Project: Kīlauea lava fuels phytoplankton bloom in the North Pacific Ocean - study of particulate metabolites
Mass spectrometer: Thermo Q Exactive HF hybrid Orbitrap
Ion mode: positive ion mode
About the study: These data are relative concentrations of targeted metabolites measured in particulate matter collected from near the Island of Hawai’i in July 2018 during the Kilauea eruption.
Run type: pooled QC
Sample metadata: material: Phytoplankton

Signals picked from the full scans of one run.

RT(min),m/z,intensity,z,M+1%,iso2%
8.71,104.031,6.5e5,-,-,-
8.71,167.070,4.7e4,-,-,-
8.71,303.884,2.3e5,-,-,-
8.71,343.296,2.0e5,1,28,-
8.71,158.986,1.4e5,-,-,-
8.71,178.991,1.0e5,-,-,-
8.71,141.983,7.0e4,-,-,-
8.71,295.190,6.5e4,-,-,-
8.71,111.522,5.9e4,-,-,-
8.71,198.017,4.8e4,-,-,-
8.71,415.190,3.7e4,-,-,-
8.71,133.530,3.6e4,-,-,-
8.72,277.180,1.0e5,-,-,-
8.72,219.607,4.4e4,-,-,-
8.72,215.089,1.4e5,-,-,-
8.72,274.090,8.0e4,-,-,-
8.72,293.999,5.6e4,-,-,-
8.72,209.573,5.6e4,-,-,-
8.72,167.070,5.0e4,-,-,-
8.72,240.232,3.9e4,-,-,-
8.72,122.538,3.7e4,-,-,-
8.73,188.563,3.5e5,-,-,-
8.73,95.050,3.2e5,-,-,-
8.73,216.096,1.0e5,-,-,-
8.73,199.054,5.0e4,-,-,-
8.73,185.115,4.2e4,-,-,-
8.73,142.996,3.7e4,-,-,-
8.74,209.077,1.1e5,-,-,-
8.74,189.060,1.1e5,-,-,-
8.74,187.126,5.0e4,-,-,-
8.74,166.159,4.0e4,-,-,-
8.75,167.548,1.1e5,2,18,-
8.75,228.232,5.2e4,-,-,-
8.75,212.165,4.0e4,-,-,-
8.76,432.238,8.8e4,-,-,-
8.76,180.575,3.6e4,-,-,-
8.76,140.021,4.8e5,-,-,-
8.76,387.180,2.0e5,1,23,-
8.77,404.207,1.8e5,1,26,-
8.77,111.021,5.3e5,-,-,-
8.77,183.988,4.0e4,-,-,-
8.78,156.991,1.8e5,-,-,-
8.78,224.012,1.3e5,-,-,-
8.78,167.070,5.9e4,-,-,-
8.79,229.180,4.4e4,-,-,-
8.79,181.072,3.8e4,-,-,-
8.80,190.058,5.9e4,-,-,-
8.80,111.522,4.9e4,-,-,-
8.80,111.024,4.5e4,-,-,-
8.80,183.988,3.9e4,-,-,-
8.81,269.211,5.3e4,-,-,-
8.81,372.063,5.0e4,-,-,-
8.82,156.991,1.8e5,-,-,-
8.82,213.185,5.4e4,-,-,-
8.83,181.048,1.6e5,-,-,-
8.83,195.102,1.4e5,-,-,-
8.83,222.623,5.9e4,-,-,-
8.84,95.050,2.6e5,-,-,-
8.84,209.036,4.4e4,-,-,-
8.85,167.548,9.6e4,-,-,-
8.85,222.621,6.4e4,-,-,-
8.85,111.021,4.8e5,-,-,-
8.86,156.991,2.1e5,-,-,-
8.86,102.041,7.3e4,-,-,-
8.87,186.185,8.7e4,-,-,-
8.87,111.522,4.3e4,-,-,-
8.87,122.538,4.7e4,-,-,-
8.89,102.301,3.7e4,-,-,-
8.90,222.623,5.5e4,-,-,-
8.90,217.104,5.4e4,-,-,-
8.90,194.059,4.1e4,-,-,-
8.90,295.190,4.8e5,1,20,-
8.90,277.180,4.6e5,1,18,-
8.90,358.259,1.1e5,-,-,-
8.90,335.183,8.2e4,-,-,-
8.90,249.185,6.3e4,-,-,-
8.91,230.248,8.9e4,-,-,-
8.91,313.201,7.0e4,-,-,-
8.91,137.060,3.7e4,-,-,-
8.91,218.157,3.6e4,-,-,-
8.91,167.070,4.3e4,-,-,-
8.91,101.769,4.1e4,-,-,-
8.91,102.301,3.9e4,-,-,-
8.92,140.015,8.6e4,-,-,-
8.92,267.159,7.2e4,-,-,-
8.92,102.041,7.2e4,-,-,-
8.92,122.557,3.8e4,-,-,-
8.93,156.991,1.8e5,-,-,-
8.93,102.092,8.3e4,-,-,-
8.93,183.988,4.5e4,-,-,-
8.93,111.522,4.4e4,-,-,-
8.95,309.170,4.6e4,-,-,-
8.95,244.227,6.9e4,-,-,-
8.96,307.227,7.7e4,-,-,-
8.96,196.550,5.4e4,-,-,-
8.97,311.185,8.8e4,-,-,-
8.97,267.195,5.3e4,-,-,-
8.97,355.175,5.1e4,-,-,-
8.98,135.097,7.8e5,1,13,-
8.98,193.102,2.3e5,1,15,-
8.98,156.991,1.8e5,-,-,-
8.98,359.243,1.7e5,1,32,-
8.98,286.942,1.6e5,-,-,-
8.98,124.041,1.4e5,-,-,-
8.98,315.188,1.3e5,-,-,-
8.98,136.100,7.0e4,-,-,-
8.98,102.026,4.6e4,-,-,-
8.98,268.179,3.7e4,-,-,-
8.99,192.096,7.2e5,1,10,-
8.99,313.179,2.2e5,-,-,-
8.99,231.138,1.1e5,-,-,-
8.99,249.149,9.4e4,-,-,-
8.99,164.101,5.1e4,-,-,-
8.99,191.089,4.0e4,-,-,-
8.99,223.013,3.9e4,-,-,-
8.99,134.090,1.2e5,-,-,-
8.99,221.077,8.5e4,-,-,-
8.99,209.077,8.3e4,-,-,-
8.99,222.622,6.2e4,-,-,-
9.00,188.563,2.4e5,-,-,-
9.00,103.038,9.9e4,-,-,-
9.00,307.097,7.6e4,-,-,-
9.01,269.211,3.6e4,-,-,-
9.02,207.174,3.5e4,-,-,-
9.02,102.026,4.1e4,-,-,-
9.04,95.050,2.1e5,-,-,-
9.05,291.123,9.2e4,-,-,-
9.05,210.058,1.8e5,-,-,-
9.06,188.563,2.1e5,-,-,-
9.06,156.991,1.9e5,-,-,-
9.06,209.077,8.2e4,-,-,-
9.06,102.092,8.2e4,-,-,-
9.06,184.037,7.2e4,-,-,-
9.06,102.027,6.9e4,-,-,-
9.06,274.035,3.9e4,-,-,-
9.06,157.028,2.6e5,-,-,-
9.06,185.023,2.5e5,1,9,-
9.06,222.623,8.9e4,-,-,-
9.06,256.263,7.1e4,-,-,-
9.06,183.988,4.6e4,-,-,-
9.06,115.557,3.7e4,-,-,-
9.07,273.105,1.0e5,-,-,-
9.07,275.450,9.7e4,-,-,-
9.07,112.037,4.8e4,-,-,-
9.07,111.541,4.7e5,-,-,-
9.07,94.546,2.4e5,-,-,-
9.07,95.050,2.0e5,1,11,-
9.07,209.077,1.1e5,-,-,-
9.07,214.070,4.2e4,-,-,-
9.07,296.256,4.1e4,-,-,-
9.07,144.971,4.0e4,-,-,-
9.08,276.989,4.6e4,-,-,-
9.08,304.690,3.6e4,-,-,-
9.08,156.991,1.9e5,-,-,-
9.08,111.538,7.1e4,-,-,-
9.09,319.154,3.9e4,-,-,-
9.09,186.222,1.3e5,-,-,-
9.09,122.538,4.6e4,-,-,-
9.09,299.200,3.7e4,-,-,-
9.10,111.021,5.4e5,-,-,-
9.10,183.988,4.2e4,-,-,-
9.11,111.020,4.8e5,-,-,-
9.11,143.011,2.8e5,-,-,-
9.11,225.029,2.3e5,-,-,-
9.11,144.995,3.8e4,-,-,-
9.11,95.044,2.4e5,-,-,-
9.12,208.615,6.9e4,-,-,-
9.12,169.009,6.5e4,-,-,-
9.13,272.222,2.1e5,1,19,-
9.13,209.190,1.9e5,1,14,-
9.13,188.563,1.8e5,-,-,-
9.13,95.050,1.8e5,-,-,-
9.13,254.211,1.0e5,-,-,-
9.13,255.195,7.4e4,-,-,-
9.13,339.301,4.0e4,-,-,-
9.13,382.057,3.9e4,-,-,-
9.13,156.991,1.6e5,-,-,-
9.13,421.317,1.1e5,1,28,-
9.13,398.241,7.7e4,-,-,-
9.13,309.170,7.2e4,-,-,-
9.13,198.017,4.0e4,-,-,-
9.14,393.286,6.1e5,1,25,-
9.14,376.259,6.0e5,1,24,-
9.14,99.014,3.6e4,-,-,-
9.15,141.983,5.9e4,-,-,-
9.15,196.152,3.6e4,-,-,-
9.15,227.200,6.9e4,-,-,-
9.16,156.991,1.9e5,-,-,-
9.17,122.538,4.3e4,-,-,-
9.19,146.519,4.5e4,-,-,-
9.19,122.556,4.5e4,-,-,-
9.19,279.195,4.0e4,-,-,-
9.20,297.206,4.6e4,-,-,-
9.20,102.092,6.8e4,-,-,-
9.21,318.300,5.0e5,1,20,-
9.21,102.028,7.6e4,-,-,-
9.21,111.522,4.7e4,-,-,-
9.21,144.971,4.0e4,-,-,-
9.22,102.041,8.5e4,-,-,-
9.22,341.196,5.5e4,-,-,-
